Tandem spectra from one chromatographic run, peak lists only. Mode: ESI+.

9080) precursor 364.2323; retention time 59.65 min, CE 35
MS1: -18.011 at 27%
(141.109, 0.139); (155.066, 0.128); (175.021, 0.176); (183.122, 0.113); (204.970, 0.127); (208.912, 0.121);
(260.923, 0.428); (273.966, 0.200); (274.743, 0.109); (279.010, 0.137); (283.090, 0.100); (290.058, 0.224);
(318.300, 0.194); (320.802, 0.279); (323.177, 0.183); (329.069, 0.167); (346.191, 0.855); (346.985, 1.000)

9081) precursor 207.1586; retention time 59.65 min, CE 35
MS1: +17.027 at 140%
(88.917, 0.204); (100.977, 0.028); (123.080, 0.023); (133.034, 0.503); (145.022, 0.358); (150.974, 1.000);
(161.014, 0.025); (165.085, 0.030); (165.835, 0.024); (189.141, 0.092); (191.041, 0.033)

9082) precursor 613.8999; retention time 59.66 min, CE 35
(281.129, 0.292); (358.824, 0.374); (369.085, 0.342); (393.154, 0.450); (425.237, 0.298); (453.513, 0.370);
(482.243, 0.358); (489.360, 0.308); (525.479, 0.482); (526.325, 0.453); (539.405, 0.426); (551.348, 0.329);
(555.625, 0.510); (568.479, 0.435); (576.216, 0.464); (581.398, 0.499); (596.241, 1.000); (596.847, 0.622)

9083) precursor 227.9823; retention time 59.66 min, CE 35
(169.128, 0.036); (175.165, 0.035); (180.873, 0.021); (182.027, 0.030); (186.889, 1.000); (193.056, 0.053);
(207.094, 0.021); (209.147, 0.106); (210.159, 0.130); (211.207, 0.075)

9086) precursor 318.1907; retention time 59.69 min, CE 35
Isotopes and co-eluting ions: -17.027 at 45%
(101.012, 0.024); (113.097, 0.039); (153.128, 0.029); (155.150, 0.043); (165.148, 0.033); (169.095, 0.024);
(183.116, 0.068); (240.920, 0.037); (254.923, 0.034); (258.049, 0.029); (262.147, 0.039); (268.787, 0.032);
(273.074, 0.059); (276.949, 0.062); (282.996, 0.136); (287.002, 0.033); (300.112, 0.261); (300.973, 1.000)

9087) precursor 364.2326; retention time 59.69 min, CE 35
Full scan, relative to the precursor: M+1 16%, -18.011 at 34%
(123.019, 0.174); (164.992, 0.078); (222.866, 0.068); (246.151, 0.089); (247.090, 0.068); (252.320, 0.083);
(269.751, 0.086); (278.778, 0.115); (285.110, 0.068); (294.884, 0.068); (300.223, 0.088); (301.241, 0.113);
(305.012, 0.105); (329.183, 0.092); (332.036, 0.089); (336.122, 0.230); (346.233, 1.000); (347.283, 0.161)

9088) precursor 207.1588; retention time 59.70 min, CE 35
(88.968, 0.170); (100.973, 0.023); (118.985, 0.024); (133.014, 0.429); (145.097, 0.332); (149.172, 0.025);
(151.064, 1.000); (165.050, 0.038); (189.130, 0.071); (190.937, 0.030)

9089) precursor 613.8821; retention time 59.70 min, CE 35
(280.851, 0.902); (283.220, 0.502); (308.206, 1.000); (356.003, 0.531); (356.901, 0.233); (381.456, 0.570);
(383.342, 0.763); (395.309, 0.422); (405.010, 0.353); (413.468, 0.371); (425.154, 0.252); (441.679, 0.563);
(484.966, 0.948); (497.426, 0.233); (511.606, 0.524); (525.408, 0.332); (594.959, 0.524); (595.593, 0.532)

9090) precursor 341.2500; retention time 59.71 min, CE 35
(121.102, 0.027); (135.133, 0.026); (160.899, 0.022); (183.137, 0.028); (193.091, 0.028); (208.950, 0.025);
(245.295, 0.025); (247.213, 0.060); (253.106, 0.025); (295.311, 0.026); (305.199, 0.048); (313.367, 0.027);
(323.215, 1.000); (324.087, 0.021)

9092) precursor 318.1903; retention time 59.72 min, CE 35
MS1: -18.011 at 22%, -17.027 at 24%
(98.906, 0.032); (100.949, 0.034); (109.015, 0.041); (112.995, 0.045); (123.043, 0.029); (155.002, 0.028);
(165.156, 0.034); (169.087, 0.059); (183.032, 0.075); (242.747, 0.028); (255.184, 0.037); (262.193, 0.055);
(273.311, 0.042); (276.902, 0.052); (282.892, 0.193); (286.866, 0.040); (300.148, 0.216); (301.039, 1.000)

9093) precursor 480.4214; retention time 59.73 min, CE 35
(179.025, 0.104); (243.150, 0.106); (272.965, 0.112); (309.004, 0.131); (342.268, 0.152); (390.248, 0.135);
(406.480, 0.125); (415.094, 0.156); (419.862, 0.267); (422.401, 0.228); (423.301, 0.205); (428.927, 0.175);
(434.274, 0.310); (439.070, 0.173); (444.272, 0.169); (445.346, 0.109); (462.375, 1.000); (463.193, 0.167)

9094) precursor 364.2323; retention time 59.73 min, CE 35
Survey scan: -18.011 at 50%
(115.081, 0.055); (123.126, 0.063); (153.160, 0.061); (159.925, 0.042); (175.150, 0.040); (212.169, 0.046);
(213.067, 0.043); (216.275, 0.044); (249.935, 0.052); (271.249, 0.029); (304.811, 0.094); (320.845, 0.155);
(322.930, 0.068); (329.035, 0.157); (332.977, 0.077); (346.136, 1.000); (347.030, 0.404); (355.021, 0.073)

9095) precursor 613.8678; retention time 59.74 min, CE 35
(239.185, 0.451); (349.356, 0.318); (355.277, 0.480); (356.158, 0.257); (365.135, 0.683); (396.342, 0.396);
(397.405, 0.271); (426.505, 0.412); (433.323, 0.255); (441.369, 0.278); (470.371, 0.370); (484.239, 1.000);
(500.309, 0.304); (519.016, 0.311); (525.458, 0.348); (570.421, 0.291); (582.775, 0.338); (595.482, 0.618)

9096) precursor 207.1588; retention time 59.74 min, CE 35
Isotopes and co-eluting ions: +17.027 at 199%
(88.967, 0.276); (100.910, 0.032); (119.002, 0.027); (133.041, 0.568); (144.967, 0.330); (149.050, 0.026);
(150.990, 1.000); (179.084, 0.021); (189.152, 0.083); (190.981, 0.031)

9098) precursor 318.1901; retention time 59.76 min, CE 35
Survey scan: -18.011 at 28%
(97.059, 0.036); (101.074, 0.031); (108.914, 0.046); (115.001, 0.034); (122.977, 0.053); (137.143, 0.029);
(152.955, 0.032); (165.078, 0.031); (169.060, 0.055); (183.017, 0.067); (200.788, 0.024); (214.773, 0.025);
(268.971, 0.058); (272.951, 0.044); (277.027, 0.036); (283.068, 0.162); (300.195, 0.237); (301.031, 1.000)

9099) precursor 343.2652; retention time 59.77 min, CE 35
(301.673, 0.024); (307.220, 0.027); (325.262, 1.000)

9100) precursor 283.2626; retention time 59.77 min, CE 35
(93.040, 0.045); (94.991, 0.141); (109.052, 0.093); (121.066, 0.058); (123.038, 0.094); (134.980, 0.153);
(149.113, 0.138); (151.104, 0.056); (162.906, 0.073); (165.163, 0.095); (176.795, 0.050); (199.238, 0.044);
(213.091, 0.047); (225.257, 0.053); (241.120, 0.046); (247.308, 0.326); (265.155, 1.000); (267.150, 0.082)

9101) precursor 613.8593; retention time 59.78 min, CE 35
(325.109, 0.345); (335.181, 0.635); (363.301, 0.292); (394.465, 0.260); (414.275, 0.198); (418.480, 0.207);
(425.052, 0.318); (435.395, 0.250); (481.071, 0.185); (515.182, 0.374); (526.496, 0.207); (539.122, 0.494);
(541.989, 0.233); (553.372, 1.000); (556.335, 0.420); (569.090, 0.198); (585.868, 0.217); (596.417, 0.608)

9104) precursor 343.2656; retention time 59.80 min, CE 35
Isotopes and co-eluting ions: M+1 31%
(247.067, 0.024); (307.131, 0.031); (325.251, 1.000)

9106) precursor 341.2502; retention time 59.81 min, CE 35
(123.058, 0.022); (135.076, 0.062); (175.018, 0.020); (177.033, 0.020); (183.128, 0.020); (209.046, 0.044);
(247.233, 0.043); (295.178, 0.040); (305.193, 0.025); (323.270, 1.000)

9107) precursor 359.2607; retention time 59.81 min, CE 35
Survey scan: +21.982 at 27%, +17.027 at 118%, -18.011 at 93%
(203.136, 0.047); (226.159, 0.114); (245.128, 0.034); (255.169, 0.063); (271.006, 0.042); (278.332, 0.057);
(285.117, 0.097); (299.191, 0.041); (301.263, 0.021); (305.382, 0.028); (310.117, 0.024); (317.870, 0.054);
(323.309, 0.297); (324.101, 0.021); (341.202, 1.000); (342.397, 0.048); (349.699, 0.020); (350.306, 0.025)

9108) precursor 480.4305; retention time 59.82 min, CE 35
(157.055, 0.135); (217.027, 0.185); (245.998, 0.285); (251.191, 0.166); (253.239, 0.288); (317.913, 0.263);
(320.736, 0.201); (390.237, 0.283); (392.175, 0.246); (398.330, 0.260); (399.112, 0.154); (420.064, 0.454);
(434.190, 0.156); (437.286, 0.174); (444.130, 0.178); (445.121, 1.000); (462.371, 0.441); (463.266, 0.194)

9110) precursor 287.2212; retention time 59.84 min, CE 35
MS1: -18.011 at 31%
(111.059, 0.056); (118.915, 0.056); (149.107, 0.077); (175.008, 0.218); (187.095, 0.061); (198.990, 0.084);
(212.866, 0.074); (214.868, 0.110); (222.841, 0.078); (225.016, 0.267); (227.091, 0.063); (228.879, 0.110);
(231.206, 0.063); (241.227, 0.069); (244.955, 0.108); (255.260, 0.138); (259.156, 0.063); (269.156, 1.000)

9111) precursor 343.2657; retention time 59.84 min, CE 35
(247.117, 0.020); (307.259, 0.033); (325.210, 1.000)

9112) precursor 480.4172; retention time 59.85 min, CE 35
(169.124, 0.394); (240.989, 0.260); (336.222, 0.434); (382.122, 0.435); (391.108, 0.347); (392.429, 0.214);
(393.265, 0.536); (417.147, 0.321); (419.175, 0.304); (421.045, 1.000); (423.301, 0.362); (427.349, 0.214);
(434.085, 0.320); (434.951, 0.214); (444.829, 0.342); (450.817, 0.234); (462.343, 0.968); (463.248, 0.618)

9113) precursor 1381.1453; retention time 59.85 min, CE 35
(1258.486, 1.000)

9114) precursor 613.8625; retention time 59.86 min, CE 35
(297.196, 0.656); (311.240, 0.888); (323.117, 0.891); (384.249, 0.369); (399.058, 0.513); (451.354, 0.315);
(483.194, 0.315); (490.872, 0.523); (537.721, 0.746); (549.567, 0.535); (553.091, 0.663); (555.491, 0.729);
(593.943, 0.986); (595.228, 1.000); (596.157, 0.376); (596.794, 0.618); (597.451, 0.344); (606.627, 0.320)

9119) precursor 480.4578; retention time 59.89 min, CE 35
(225.221, 0.216); (253.105, 0.085); (265.108, 0.082); (278.980, 0.166); (289.209, 0.130); (333.189, 0.102);
(345.300, 0.185); (397.382, 0.089); (411.212, 0.089); (416.722, 0.160); (417.390, 0.107); (420.815, 0.093);
(422.405, 0.081); (423.078, 0.113); (438.736, 0.253); (444.918, 0.108); (462.369, 1.000); (463.153, 0.387)

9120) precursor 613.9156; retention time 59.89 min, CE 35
(215.930, 0.313); (280.823, 0.715); (307.111, 0.751); (381.402, 0.290); (421.465, 0.721); (441.455, 0.496);
(468.189, 0.439); (481.187, 0.262); (500.349, 0.404); (519.377, 0.283); (525.385, 0.258); (526.355, 0.269);
(555.195, 0.728); (577.972, 0.573); (583.353, 0.489); (595.552, 1.000); (596.155, 0.387); (605.168, 0.488)

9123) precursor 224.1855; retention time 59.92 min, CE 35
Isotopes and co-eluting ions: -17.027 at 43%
(178.116, 0.027); (182.901, 1.000); (207.014, 0.926); (208.021, 0.353); (209.991, 0.024)

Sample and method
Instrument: LTQ-FT (Thermo Fisher Scientific)
This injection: blank injection
Dataset: LC-MS analysis of parsley
